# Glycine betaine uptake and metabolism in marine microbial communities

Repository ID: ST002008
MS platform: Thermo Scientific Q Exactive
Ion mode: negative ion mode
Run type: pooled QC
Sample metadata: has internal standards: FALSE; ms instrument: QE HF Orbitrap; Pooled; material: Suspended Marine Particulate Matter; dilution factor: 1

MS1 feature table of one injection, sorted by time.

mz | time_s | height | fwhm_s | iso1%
124.0506 | 408 | 4.7e5 | 8 | -
159.0668 | 408 | 4.3e5 | 5 | -
65.9972 | 408 | 4.2e5 | 6 | -
95.0240 | 408 | 4.0e5 | 9 | -
99.0189 | 408 | 3.9e5 | 4 | -
162.0665 | 408 | 2.8e5 | 9 | -
177.0775 | 408 | 2.8e5 | 7 | -
112.9981 | 408 | 1.3e5 | 18 | -
188.0930 | 408 | 1.0e5 | 15 | -
60.9568 | 410 | 3.2e5 | 6 | -
125.9938 | 410 | 2.1e5 | 32 | -
126.9971 | 411 | 6.1e5 | 7 | -
61.0099 | 411 | 1.6e5 | 22 | -
325.1849 | 411 | 1.1e5 | 11 | -
560.8760 | 411 | 9.8e4 | 10 | -
114.9351 | 412 | 4.5e5 | 4 | -
61.0269 | 412 | 3.0e5 | 45 | -
272.9724 | 412 | 2.0e5 | 32 | -
164.0346 | 412 | 1.6e5 | 36 | -
79.9561 | 412 | 1.3e5 | 25 | -
106.9798 | 412 | 1.3e5 | 18 | -
102.0549 | 413 | 1.3e5 | 19 | -
144.9568 | 414 | 1.7e5 | 27 | -
96.9762 | 414 | 1.1e5 | 10 | -
146.9725 | 415 | 1.5e5 | 36 | -
137.9396 | 415 | 1.1e5 | 7 | -
115.0391 | 416 | 1.1e5 | 11 | -
112.9845 | 416 | 9.3e4 | 5 | -
186.9653 | 417 | 1.3e5 | 25 | -
122.9665 | 417 | 1.1e5 | 11 | -
145.0510 | 418 | 5.3e5 | 5 | -
65.0134 | 418 | 4.5e5 | 7 | -
171.0668 | 418 | 2.4e5 | 6 | -
61.0045 | 418 | 2.1e5 | 9 | -
138.0663 | 418 | 2.0e5 | 10 | -
227.9900 | 418 | 1.9e5 | 17 | -
162.9593 | 418 | 1.5e5 | 37 | -
125.0345 | 418 | 1.3e5 | 9 | -
129.0912 | 418 | 1.1e5 | 11 | -
146.9650 | 419 | 1.4e5 | 8 | -
112.9982 | 420 | 1.4e5 | 10 | -
209.9687 | 421 | 1.6e5 | 24 | -
123.9010 | 422 | 1.3e5 | 8 | -
228.9317 | 422 | 1.3e5 | 14 | -
60.9843 | 425 | 8.7e5 | 8 | -
114.9352 | 426 | 5.2e5 | 39 | -
137.9396 | 427 | 1.3e5 | 18 | -
81.0446 | 428 | 1.2e5 | 6 | -
61.1146 | 429 | 8.5e5 | 25 | -
60.8696 | 429 | 7.8e5 | 8 | -
60.9794 | 430 | 2.7e5 | 17 | -
60.9571 | 430 | 2.2e5 | 7 | -
60.9787 | 430 | 2.0e5 | 16 | -
228.8973 | 430 | 1.7e5 | 8 | -
101.0233 | 430 | 1.1e5 | 14 | -
72.0079 | 431 | 1.3e5 | 13 | -
61.0057 | 432 | 2.2e5 | 26 | -
121.0509 | 433 | 7.0e5 | 8 | -
61.0270 | 434 | 2.9e5 | 35 | -
227.2015 | 434 | 8.6e4 | 6 | -
171.0669 | 435 | 5.1e5 | 10 | -
210.0591 | 435 | 2.8e5 | 37 | -
224.7627 | 435 | 2.8e5 | 24 | -
220.7667 | 435 | 1.8e5 | 31 | -
202.0731 | 435 | 1.3e5 | 9 | -
95.9790 | 436 | 1.6e5 | 19 | -
176.8491 | 436 | 1.5e5 | 29 | -
131.0353 | 437 | 7.8e5 | 7 | -
120.0557 | 437 | 7.5e5 | 7 | -
105.0447 | 437 | 7.3e5 | 4 | -
82.0287 | 437 | 6.9e5 | 4 | -
136.0507 | 437 | 6.7e5 | 6 | -
130.0401 | 437 | 6.4e5 | 7 | -
150.0665 | 437 | 6.4e5 | 5 | -
134.0350 | 437 | 6.2e5 | 5 | -
148.0508 | 437 | 6.1e5 | 6 | -
123.0554 | 437 | 5.9e5 | 5 | -
163.0618 | 437 | 5.6e5 | 6 | -
133.0510 | 437 | 5.4e5 | 6 | -
147.0667 | 437 | 5.3e5 | 9 | -
81.0447 | 437 | 5.3e5 | 4 | -
111.0553 | 437 | 5.3e5 | 4 | -
107.0240 | 437 | 4.7e5 | 7 | -
99.0189 | 437 | 4.4e5 | 4 | -
124.0506 | 437 | 4.3e5 | 10 | -
118.0400 | 437 | 4.3e5 | 13 | -
122.0349 | 437 | 4.1e5 | 9 | -
95.0240 | 437 | 4.0e5 | 6 | -
175.0620 | 437 | 3.7e5 | 9 | -
173.0825 | 437 | 3.3e5 | 10 | -
162.0666 | 437 | 3.2e5 | 9 | -
97.0396 | 437 | 2.9e5 | 9 | -
114.0186 | 437 | 1.9e5 | 38 | -
72.9919 | 437 | 1.1e5 | 10 | -
308.8114 | 438 | 1.8e5 | 11 | -
216.8978 | 438 | 9.1e4 | 12 | -
100.0393 | 439 | 1.1e5 | 8 | -
214.0804 | 440 | 2.1e5 | 27 | -
181.8416 | 441 | 3.3e5 | 32 | -
366.6476 | 441 | 1.0e5 | 15 | -
296.6890 | 441 | 9.9e4 | 10 | -
154.0866 | 441 | 9.6e4 | 6 | -
164.0346 | 441 | 9.1e4 | 7 | -
61.0045 | 442 | 2.2e5 | 12 | -
80.9097 | 443 | 2.8e5 | 10 | -
78.9119 | 443 | 2.5e5 | 8 | -
215.0739 | 443 | 2.2e5 | 80 | -
390.8218 | 444 | 2.2e5 | 27 | -
92.0495 | 444 | 1.5e5 | 30 | -
157.0512 | 445 | 2.0e5 | 6 | -
159.0668 | 445 | 1.5e5 | 6 | -
60.9571 | 445 | 3.1e5 | 21 | -
162.8402 | 446 | 2.6e5 | 31 | -
129.0912 | 446 | 1.5e5 | 21 | -
96.9106 | 446 | 1.3e5 | 5 | -
180.8264 | 447 | 8.1e5 | 40 | -
78.9234 | 447 | 3.2e5 | 15 | -
179.8437 | 447 | 3.1e5 | 33 | -
392.8199 | 447 | 3.1e5 | 29 | -
263.7396 | 447 | 2.1e5 | 19 | -
223.8934 | 447 | 1.9e5 | 15 | -
87.0440 | 448 | 3.8e5 | 70 | -
110.0349 | 448 | 2.0e5 | 19 | -
112.9981 | 448 | 1.8e5 | 27 | -
100.0393 | 448 | 1.1e5 | 8 | -
160.8422 | 450 | 5.1e5 | 27 | -
260.7409 | 450 | 4.7e5 | 22 | -
213.0737 | 450 | 1.6e5 | 10 | -
284.7336 | 450 | 1.5e5 | 26 | -
219.8976 | 450 | 1.4e5 | 13 | -
158.8443 | 451 | 3.1e5 | 28 | -
214.0806 | 452 | 2.1e5 | 21 | -
235.9115 | 453 | 2.6e5 | 14 | -
178.8477 | 453 | 1.7e5 | 35 | -
61.0270 | 454 | 3.4e5 | 17 | -
141.0006 | 454 | 1.1e5 | 18 | -
117.0183 | 455 | 1.4e5 | 8 | -
237.9093 | 455 | 1.3e5 | 11 | -
169.8490 | 456 | 3.8e5 | 59 | -
115.0390 | 456 | 1.1e5 | 15 | -
222.7646 | 457 | 3.2e5 | 44 | -
221.8956 | 457 | 2.6e5 | 30 | -
233.9134 | 457 | 1.6e5 | 8 | -
131.0354 | 457 | 1.3e5 | 4 | -
368.6483 | 457 | 1.2e5 | 18 | -
299.6854 | 458 | 4.5e5 | 40 | -
60.9566 | 458 | 3.4e5 | 19 | -
186.0781 | 458 | 2.0e5 | 19 | -
139.0156 | 458 | 1.9e5 | 15 | -
305.6795 | 459 | 7.6e5 | 55 | -
167.8509 | 459 | 3.1e5 | 34 | -
298.6868 | 459 | 1.4e5 | 27 | -
184.8224 | 460 | 6.9e5 | 43 | -
364.6484 | 460 | 1.3e5 | 6 | -
223.8936 | 460 | 1.1e5 | 8 | -
130.0864 | 461 | 1.4e5 | 12 | -
307.6776 | 463 | 1.8e5 | 45 | -
356.8761 | 463 | 1.3e5 | 20 | -
213.0734 | 464 | 1.7e5 | 10 | -
304.6805 | 464 | 1.6e5 | 9 | -
218.8959 | 466 | 1.7e5 | 17 | -
100.0393 | 466 | 9.8e4 | 9 | -
72.0079 | 467 | 1.6e5 | 10 | -
220.8938 | 467 | 1.3e5 | 9 | -
114.9352 | 468 | 4.0e5 | 8 | -
283.1302 | 468 | 4.5e5 | 21 | -
61.0100 | 468 | 2.2e5 | 21 | -
358.8740 | 468 | 1.3e5 | 14 | -
60.8695 | 469 | 7.5e5 | 4 | -
111.0553 | 470 | 2.6e5 | 5 | -
99.0189 | 470 | 2.5e5 | 4 | -
61.0055 | 470 | 2.2e5 | 19 | -
94.9127 | 470 | 2.1e5 | 45 | -
96.9106 | 470 | 2.1e5 | 29 | -
122.0349 | 470 | 1.9e5 | 11 | -
121.0397 | 470 | 9.2e4 | 6 | -
301.8891 | 473 | 1.4e5 | 13 | -
132.0558 | 475 | 8.2e5 | 7 | -
147.0668 | 475 | 1.9e5 | 15 | -
178.0716 | 476 | 1.8e5 | 6 | -
89.0232 | 476 | 1.8e5 | 36 | -
220.7667 | 477 | 1.3e5 | 17 | -
339.9046 | 478 | 3.3e5 | 41 | -
95.9790 | 478 | 1.4e5 | 31 | -
87.0189 | 479 | 1.0e5 | 5 | -
184.0854 | 480 | 7.2e5 | 15 | -
122.0845 | 480 | 5.3e5 | 15 | -
213.0737 | 480 | 1.6e5 | 9 | -
178.0716 | 481 | 1.2e5 | 6 | -
92.0494 | 482 | 1.4e5 | 26 | -
139.0156 | 483 | 1.4e5 | 6 | -
137.9396 | 484 | 8.0e4 | 10 | -
90.9702 | 485 | 2.8e5 | 70 | -
65.0133 | 486 | 7.8e5 | 5 | -
92.0243 | 486 | 7.2e5 | 4 | -
82.0399 | 486 | 6.7e5 | 6 | -
60.8696 | 486 | 6.4e5 | 13 | -
68.0130 | 486 | 5.9e5 | 6 | -
82.0287 | 486 | 5.5e5 | 6 | -
163.0616 | 486 | 4.8e5 | 5 | -
